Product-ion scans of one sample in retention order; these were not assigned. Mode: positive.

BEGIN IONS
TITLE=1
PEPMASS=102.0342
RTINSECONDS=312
79.0179 999
82.0211 166
84.9612 102
85.0272 111
88.0229 938
89.1158 104
90.0379 123
91.0273 93
97.0280 579
97.0516 204
99.0241 145
100.0330 277
END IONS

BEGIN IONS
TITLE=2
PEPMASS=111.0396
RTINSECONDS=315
79.0164 823
87.0056 942
88.0242 584
88.0380 258
97.0293 823
99.0122 999
106.0349 421
109.0367 82
END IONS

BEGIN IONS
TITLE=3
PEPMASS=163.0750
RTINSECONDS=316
97.9959 438
121.9719 476
122.0773 676
125.9853 371
128.9866 571
139.9822 999
144.0026 304
144.9896 400
145.0686 209
152.0619 314
153.0712 647
163.0736 599
END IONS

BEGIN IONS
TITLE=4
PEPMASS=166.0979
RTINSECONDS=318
84.9609 999
87.0446 218
97.9901 167
102.9701 297
106.0391 265
124.0851 205
125.0210 270
125.0677 228
125.9860 232
143.9983 339
144.0790 195
147.9759 214
149.0887 311
154.0716 349
154.9663 339
162.0094 349
162.9951 186
166.0986 980
END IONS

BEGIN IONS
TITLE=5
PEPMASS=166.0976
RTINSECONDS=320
84.9603 452
99.9780 556
105.0342 735
113.9405 519
123.0790 462
124.0872 999
125.9875 434
126.0055 462
127.9231 339
142.9810 424
143.9931 462
145.0161 415
149.0347 415
152.0375 405
154.0766 509
161.0462 575
163.0205 405
166.1009 565
END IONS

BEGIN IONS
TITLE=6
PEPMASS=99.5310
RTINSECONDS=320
79.0233 512
88.0235 999
91.0216 341
95.0233 374
95.9189 41
97.0105 512
97.0281 650
END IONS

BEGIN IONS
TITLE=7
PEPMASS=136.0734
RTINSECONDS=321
74.9551 106
113.9596 161
115.0417 159
116.9771 153
124.0315 75
124.0512 147
126.0457 242
136.0753 999
END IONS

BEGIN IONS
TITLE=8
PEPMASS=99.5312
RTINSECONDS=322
77.9151 141
79.0158 807
88.0240 999
96.0123 999
97.0124 960
97.0253 794
97.9841 243
END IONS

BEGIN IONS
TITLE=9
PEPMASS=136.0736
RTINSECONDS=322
93.0644 65
115.0488 241
116.0211 168
129.8530 77
136.0733 999
END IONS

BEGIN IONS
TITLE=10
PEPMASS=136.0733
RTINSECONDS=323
118.0322 210
124.0487 192
133.0559 166
136.0735 999
END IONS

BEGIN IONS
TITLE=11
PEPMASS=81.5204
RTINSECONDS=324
79.0184 999
END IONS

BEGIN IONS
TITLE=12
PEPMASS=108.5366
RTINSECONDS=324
95.0330 828
97.0281 914
106.0330 999
END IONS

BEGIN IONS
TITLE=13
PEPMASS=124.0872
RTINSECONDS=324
100.0238 238
124.0876 999
END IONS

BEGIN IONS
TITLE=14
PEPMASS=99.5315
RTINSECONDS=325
84.0875 396
88.0221 999
89.0465 144
91.0975 162
END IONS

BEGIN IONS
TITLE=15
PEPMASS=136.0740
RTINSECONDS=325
84.0766 33
100.0338 264
113.0299 244
124.0483 339
136.0730 999
END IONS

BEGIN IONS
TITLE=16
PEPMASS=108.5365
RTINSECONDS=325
87.0040 456
97.0321 999
97.0752 174
98.0099 271
101.9680 141
END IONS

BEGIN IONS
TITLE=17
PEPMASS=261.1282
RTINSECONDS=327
82.9482 259
97.9901 249
131.0338 238
161.0112 208
162.0042 289
174.0690 172
177.1330 299
179.9917 198
183.9637 284
197.0040 264
201.1049 314
202.9814 284
203.0381 228
220.0229 269
220.1320 188
240.0129 233
244.9322 238
261.1273 999
END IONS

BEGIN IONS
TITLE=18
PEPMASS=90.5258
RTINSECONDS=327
79.0182 516
79.9518 52
87.0039 144
88.0235 999
89.0108 117
END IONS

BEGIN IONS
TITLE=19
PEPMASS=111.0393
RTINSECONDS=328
79.0176 937
87.0039 455
88.0026 455
88.0238 875
88.0474 62
97.0276 999
98.0196 386
100.0298 475
END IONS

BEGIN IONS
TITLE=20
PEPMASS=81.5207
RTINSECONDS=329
79.0175 999
79.1900 380
79.2317 408
END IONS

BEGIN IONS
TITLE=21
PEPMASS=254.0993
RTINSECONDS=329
152.0646 214
152.9535 300
155.0061 341
168.0702 219
170.0892 318
172.0962 999
174.1111 283
182.1239 289
184.0366 277
186.1117 294
193.0476 254
212.0172 277
216.0189 329
227.0559 260
232.0260 231
239.1556 323
248.9533 243
254.1020 918
END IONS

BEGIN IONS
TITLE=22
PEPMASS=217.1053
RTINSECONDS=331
83.0733 335
105.0322 365
116.0042 198
129.9823 142
133.0925 299
143.9957 218
158.0856 183
159.0876 284
160.9861 193
161.9891 127
174.9673 203
175.0988 228
187.9982 254
195.0472 269
197.0153 223
202.0620 203
215.0235 162
217.1042 999
END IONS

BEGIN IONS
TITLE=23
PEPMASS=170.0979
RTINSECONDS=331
83.9490 199
92.0526 337
93.0587 260
97.9902 166
99.1132 114
111.0810 154
125.0945 207
128.0762 231
128.9665 187
131.9299 240
132.9778 260
133.9126 175
145.9947 142
146.0283 207
160.0591 252
168.0521 69
168.0804 252
170.0967 999
END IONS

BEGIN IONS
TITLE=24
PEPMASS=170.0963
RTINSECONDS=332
92.0507 73
100.9885 127
101.0025 65
105.8836 96
124.0891 90
124.1090 180
125.9832 144
131.0680 214
135.9657 48
146.9957 135
149.0566 211
151.0757 115
158.8690 23
170.0961 999
END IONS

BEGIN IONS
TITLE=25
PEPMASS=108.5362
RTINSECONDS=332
89.8965 208
89.9436 183
94.5201 42
97.5144 500
98.5122 999
END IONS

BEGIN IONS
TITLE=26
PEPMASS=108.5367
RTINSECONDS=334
86.0053 603
87.0045 551
88.0213 551
96.0096 465
97.0290 999
98.0027 474
98.0150 474
98.9885 379
99.0162 560
END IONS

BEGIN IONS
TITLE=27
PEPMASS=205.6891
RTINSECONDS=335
84.9594 999
91.0538 911
111.1123 705
130.0819 265
131.0861 485
148.0823 750
149.9877 294
157.0025 294
157.9081 118
161.2029 73
170.0346 294
176.7997 206
180.0022 617
184.1875 999
195.0554 793
END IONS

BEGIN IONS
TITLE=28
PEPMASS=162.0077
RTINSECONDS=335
84.9594 827
98.9746 187
101.9848 999
121.9830 656
139.9837 687
142.0079 297
144.9897 671
END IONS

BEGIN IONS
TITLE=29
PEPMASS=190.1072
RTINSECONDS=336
78.0117 105
87.0428 219
130.0884 495
136.9644 271
142.0364 281
149.9390 181
149.9682 247
167.9515 185
167.9790 485
168.0236 228
172.9533 166
176.0788 333
178.0179 24
181.0414 190
184.1174 257
190.1047 999
END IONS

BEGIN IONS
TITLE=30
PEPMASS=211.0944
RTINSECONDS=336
86.0606 508
129.0410 575
130.0820 416
149.0580 999
149.9390 450
152.0474 391
159.0620 566
165.0111 450
169.0328 358
178.9981 475
186.9772 391
187.9721 491
188.0499 383
188.1317 716
195.1804 383
199.1081 516
207.0150 358
209.0050 807
END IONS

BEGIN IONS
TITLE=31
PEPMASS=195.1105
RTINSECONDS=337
110.0648 509
116.0020 519
136.0718 999
144.0123 470
151.0952 558
152.0424 108
152.0988 500
152.9460 833
165.0449 411
167.0748 392
177.9410 450
181.9253 490
184.0268 744
184.0688 88
END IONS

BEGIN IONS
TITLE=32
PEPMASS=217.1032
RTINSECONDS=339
105.0302 164
112.9558 138
113.9618 132
127.1082 138
133.9759 175
140.9745 117
145.1191 117
173.0056 125
176.9584 95
178.0763 146
178.9966 164
194.9389 106
194.9809 125
195.0489 170
198.1107 140
204.0195 156
207.0608 101
217.1071 999
END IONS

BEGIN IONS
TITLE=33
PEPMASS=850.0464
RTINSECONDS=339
93.0741 601
101.9900 560
168.1087 540
172.0942 550
193.1332 632
211.0999 642
211.9906 479
234.8783 581
340.9219 510
391.9346 540
396.8107 479
522.3168 550
548.1373 673
554.0928 459
751.9704 530
807.9960 999
808.0521 714
834.0491 500
END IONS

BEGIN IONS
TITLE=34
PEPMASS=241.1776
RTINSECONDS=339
105.0322 494
114.0913 515
117.0622 515
126.9760 434
132.0669 494
144.0409 414
160.9911 525
172.1006 999
173.1024 484
183.0830 404
184.2011 454
186.2196 494
214.9652 444
219.9964 414
220.0436 767
225.1843 575
235.0642 373
241.1770 484
END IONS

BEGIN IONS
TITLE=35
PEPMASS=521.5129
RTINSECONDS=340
150.9657 676
165.0219 915
305.0683 802
311.9933 929
329.9725 689
330.1748 760
343.0616 676
377.1935 689
414.7639 844
418.1518 746
427.3616 676
429.0278 830
451.4904 985
457.5559 718
466.0624 915
470.1230 703
477.5668 999
507.4785 872
END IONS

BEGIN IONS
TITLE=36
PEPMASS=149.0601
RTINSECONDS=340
77.9117 46
89.0933 403
106.0862 385
115.9891 724
128.0221 495
132.0006 220
132.0577 559
146.0426 330
149.0576 999
END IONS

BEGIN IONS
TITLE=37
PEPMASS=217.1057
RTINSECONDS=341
114.0912 152
117.9912 142
119.1364 211
134.9314 168
163.1449 181
170.1539 175
186.0947 231
195.0526 293
204.0563 208
215.0205 191
217.1058 999
END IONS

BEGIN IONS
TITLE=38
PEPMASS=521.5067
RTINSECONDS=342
95.0117 470
163.0865 504
198.0770 521
294.9853 632
302.0200 504
329.1748 487
368.1320 452
404.4470 444
413.9221 427
422.2435 495
424.9278 461
439.1431 572
478.2013 487
498.4831 751
499.5067 546
501.8245 649
507.4944 999
508.0101 580
END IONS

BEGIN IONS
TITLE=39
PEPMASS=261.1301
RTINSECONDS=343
144.0010 170
173.1311 115
183.0829 79
183.1421 140
184.1066 126
185.1466 164
186.1164 66
191.0032 123
204.0364 164
205.0089 101
216.1122 145
220.9203 200
221.0474 186
227.1716 192
244.1175 150
245.1780 82
258.8878 99
261.1278 999
END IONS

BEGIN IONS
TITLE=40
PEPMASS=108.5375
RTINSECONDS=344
79.0194 688
87.0020 999
95.0117 558
97.0301 804
98.0097 493
98.0294 843
END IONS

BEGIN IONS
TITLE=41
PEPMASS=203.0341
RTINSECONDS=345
101.9457 999
130.0863 494
143.9935 670
144.0993 505
150.9803 560
158.0505 450
162.0104 714
172.0914 450
176.0629 483
179.0006 450
179.9782 395
180.1169 143
186.0946 439
END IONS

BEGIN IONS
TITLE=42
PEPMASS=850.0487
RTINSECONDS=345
89.0464 540
167.1073 500
179.1230 622
232.9200 520
240.0928 673
285.9518 469
315.9211 550
322.1212 530
377.2320 530
470.2909 642
471.9826 550
526.1675 530
567.1507 530
619.0535 703
651.2898 520
742.4753 683
808.0037 999
850.0613 642
END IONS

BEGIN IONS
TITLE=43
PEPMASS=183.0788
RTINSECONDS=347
85.1005 310
97.9704 420
101.9501 407
105.0363 393
106.0370 276
113.9649 303
125.0571 420
131.9731 303
140.9744 344
141.1671 544
141.9578 813
142.9643 758
143.9931 331
157.0079 434
159.9710 475
162.0041 469
169.0870 372
183.0825 999
END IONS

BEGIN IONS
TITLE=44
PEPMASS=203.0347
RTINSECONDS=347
82.0147 333
83.0859 473
104.9445 359
112.9938 587
116.9826 342
117.0600 403
137.9994 368
142.9714 535
143.9955 552
155.0207 579
160.9531 263
162.0100 999
172.0888 552
174.9934 500
181.0146 447
192.0267 359
201.0992 430
203.0323 342
END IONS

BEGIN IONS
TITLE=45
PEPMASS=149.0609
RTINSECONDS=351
126.9962 206
132.0029 467
134.0714 478
142.9763 163
149.0624 999
END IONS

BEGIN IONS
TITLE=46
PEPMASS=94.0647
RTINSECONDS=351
82.5382 958
83.0370 107
83.5324 421
91.5402 999
94.0652 809
END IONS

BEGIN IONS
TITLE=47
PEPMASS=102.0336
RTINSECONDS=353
79.0177 266
84.9594 85
87.9803 106
88.0233 999
90.0455 60
91.0266 112
97.0281 275
100.0360 119
END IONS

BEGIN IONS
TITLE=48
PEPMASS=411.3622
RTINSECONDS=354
95.0912 259
229.0494 223
287.0592 219
300.9949 214
332.7086 285
333.3145 205
335.0409 241
348.3240 214
351.1552 254
352.1954 236
354.2131 254
365.9725 205
374.0417 227
376.3199 277
390.1065 219
393.3529 290
407.8691 241
411.3600 999
END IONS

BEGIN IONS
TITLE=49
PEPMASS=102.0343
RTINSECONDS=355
79.0178 594
82.0199 144
84.9599 103
88.0232 999
88.0847 68
88.1090 65
89.0258 133
90.8586 112
97.0302 370
END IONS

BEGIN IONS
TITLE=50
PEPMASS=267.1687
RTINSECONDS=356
98.9846 712
101.0564 550
111.1186 624
130.9587 612
148.8915 599
150.0558 999
155.0480 637
172.0964 662
179.0220 612
189.1229 637
196.1036 550
203.0380 662
209.0970 737
210.0900 612
212.1468 712
213.9024 550
232.0470 961
248.0379 575
END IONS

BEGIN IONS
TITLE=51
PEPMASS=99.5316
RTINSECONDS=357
79.0187 534
80.0176 558
87.0021 465
88.0232 441
97.0283 999
END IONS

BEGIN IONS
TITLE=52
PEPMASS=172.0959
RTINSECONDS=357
87.0429 484
114.0916 694
118.0690 400
129.9777 694
132.0829 452
136.0793 305
149.0518 368
153.0887 400
172.0941 999
END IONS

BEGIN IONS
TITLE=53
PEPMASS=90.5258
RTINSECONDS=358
76.5123 77
79.0168 999
79.5159 261
88.0243 938
88.5249 347
88.5892 61
90.5253 236
END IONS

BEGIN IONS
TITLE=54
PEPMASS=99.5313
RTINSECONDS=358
77.9117 333
79.0194 416
82.0129 426
88.0282 999
97.0266 546
END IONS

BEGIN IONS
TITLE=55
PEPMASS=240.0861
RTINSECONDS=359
86.0607 812
97.0967 472
99.0459 680
99.1231 582
135.1185 680
139.1228 538
157.1620 692
163.0714 538
163.1805 549
164.0783 505
172.0988 999
173.0030 560
178.9955 714
181.0334 472
182.9969 527
187.0371 527
219.0214 450
234.0655 472
END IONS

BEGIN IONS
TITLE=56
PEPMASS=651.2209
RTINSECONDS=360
103.0791 321
174.8120 339
286.1334 291
310.2047 327
337.1066 999
357.8254 248
363.0532 272
381.2432 297
390.2319 279
437.9980 327
443.1602 272
452.8346 272
500.7917 309
509.7431 321
539.8273 400
543.4781 478
593.9175 260
599.6000 478
END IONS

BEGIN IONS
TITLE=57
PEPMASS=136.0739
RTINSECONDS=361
86.0994 24
136.0736 999
END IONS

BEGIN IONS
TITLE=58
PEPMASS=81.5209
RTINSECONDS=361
78.2876 829
79.0172 715
79.0335 999
79.0707 136
END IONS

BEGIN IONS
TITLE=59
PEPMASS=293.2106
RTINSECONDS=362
81.8887 216
167.8664 85
176.9769 229
198.0909 157
200.0574 207
208.9819 114
211.0247 262
212.1005 148
215.0525 123
219.2096 135
223.0946 195
233.0778 182
233.1567 275
236.0069 140
246.1720 182
263.0954 220
277.2112 123
293.2068 999
END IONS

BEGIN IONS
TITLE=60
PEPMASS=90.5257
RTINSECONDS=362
75.0085 354
79.0184 571
88.0232 999
88.0549 105
END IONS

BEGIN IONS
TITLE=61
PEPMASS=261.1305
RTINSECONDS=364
125.0344 150
129.1246 120
139.9990 137
159.9686 124
169.0872 154
182.0542 170
183.0911 167
184.1034 190
186.1111 234
194.8640 217
205.0688 167
209.1259 210
221.1451 184
237.8679 147
238.0120 130
238.0427 170
259.1248 150
261.1326 999
END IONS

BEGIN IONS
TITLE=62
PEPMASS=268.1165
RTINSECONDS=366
82.0274 263
101.0545 274
124.0826 280
172.0969 999
187.1216 318
203.0241 236
204.0963 247
204.1333 247
208.1381 395
211.1101 252
213.1473 368
221.1481 241
227.0500 291
227.1039 395
239.1514 296
243.0225 351
251.1698 291
268.1140 845
END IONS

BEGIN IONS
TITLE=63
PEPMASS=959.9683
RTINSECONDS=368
121.0648 446
131.0885 526
165.1242 544
337.2610 437
341.9360 384
448.8837 526
458.8074 633
489.9334 428
498.6766 419
616.9684 544
642.8901 464
673.9309 428
696.1028 437
736.3132 437
775.9625 410
783.7354 446
870.1694 490
959.9769 999
END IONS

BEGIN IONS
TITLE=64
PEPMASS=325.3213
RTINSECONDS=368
95.0835 449
97.0340 440
99.9821 504
101.0565 431
144.9779 412
145.1024 422
177.0220 394
211.1347 477
212.0938 403
239.0929 458
267.2787 403
282.3127 458
282.8541 605
284.0591 467
285.2799 431
308.0448 467
323.2645 532
325.3232 999
END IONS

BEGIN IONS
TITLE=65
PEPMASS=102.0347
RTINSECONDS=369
78.9947 394
79.0204 573
79.0884 195
88.0225 999
97.0285 589
99.9205 74
100.0338 321
END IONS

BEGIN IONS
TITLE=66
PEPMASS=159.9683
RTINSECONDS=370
93.0127 968
101.9499 845
125.9833 938
131.9801 999
143.9909 630
145.0641 415
END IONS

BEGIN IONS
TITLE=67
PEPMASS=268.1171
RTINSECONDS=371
85.1045 532
87.0373 467
98.9846 541
162.9723 411
172.0942 485
176.1210 653
185.0493 495
185.1332 570
186.1142 999
194.1326 570
208.0920 691
212.1440 485
221.1480 429
232.1046 467
249.1131 747
249.1602 616
251.2011 448
268.1163 915
END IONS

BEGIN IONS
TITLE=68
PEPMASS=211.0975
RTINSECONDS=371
97.9901 687
105.0302 599
117.9566 662
129.9845 999
130.0820 650
135.0746 599
136.0770 650
147.9929 537
149.0643 562
166.1041 462
178.1187 612
185.1170 500
187.0425 562
193.0006 662
193.1636 462
194.9361 650
207.9773 924
211.0941 674
END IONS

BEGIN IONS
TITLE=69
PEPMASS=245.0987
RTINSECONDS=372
97.9901 582
116.0038 658
143.9980 594
144.9946 582
162.0093 999
162.9571 582
186.1111 481
202.1523 696
203.1373 961
204.0205 620
207.1438 797
214.1264 633
216.1386 405
222.0010 911
223.0235 506
230.1038 518
240.0745 746
245.0999 847
END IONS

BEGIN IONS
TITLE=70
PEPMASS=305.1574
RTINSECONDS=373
95.0854 486
101.0225 433
125.0610 407
176.9028 362
179.9916 469
188.0063 486
242.1305 389
245.0520 389
247.0838 398
258.9231 416
261.1288 371
263.0568 398
263.9346 504
268.1666 389
276.2224 539
296.7363 486
303.1510 371
305.1572 999
END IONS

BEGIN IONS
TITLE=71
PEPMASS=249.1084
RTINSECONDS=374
124.0872 582
136.0793 633
158.0830 708
180.9612 733
189.1338 519
194.2371 63
207.0665 531
208.1493 759
221.0178 708
228.9320 506
241.9974 848
249.1099 999
END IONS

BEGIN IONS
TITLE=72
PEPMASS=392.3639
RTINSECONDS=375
138.9915 140
175.0856 113
188.1236 145
211.0623 111
232.9292 108
319.2660 111
348.1809 106
349.3557 164
350.3568 104
353.9661 119
354.2093 125
356.0714 125
371.1978 115
375.3482 128
376.3446 117
386.0879 108
390.2635 123
392.3636 999
END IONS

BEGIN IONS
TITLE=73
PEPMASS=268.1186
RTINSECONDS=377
98.9727 611
105.0424 611
139.1087 705
151.1490 576
167.0535 529
168.0494 740
183.1098 611
186.1192 999
186.1680 529
187.1132 787
195.1332 634
199.0211 634
203.1287 564
212.7612 599
221.1598 775
227.0618 529
233.2145 505
243.0099 611
END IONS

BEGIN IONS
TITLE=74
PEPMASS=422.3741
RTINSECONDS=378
95.0893 301
111.1153 296
173.1364 290
175.1329 377
213.0891 306
273.0923 301
323.0284 357
331.3084 331
333.3290 265
348.3145 275
358.2244 352
360.2140 255
376.3213 301
380.8941 290
382.0124 362
393.3425 438
398.2258 285
422.3752 999
END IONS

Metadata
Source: Homo sapiens
Instrument: maXis (Bruker Daltonics maXis series)
Preparation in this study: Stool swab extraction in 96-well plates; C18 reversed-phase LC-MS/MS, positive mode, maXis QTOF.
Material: human stool
Project: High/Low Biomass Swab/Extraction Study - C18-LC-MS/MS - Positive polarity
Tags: HighBiomass, LowBiomass
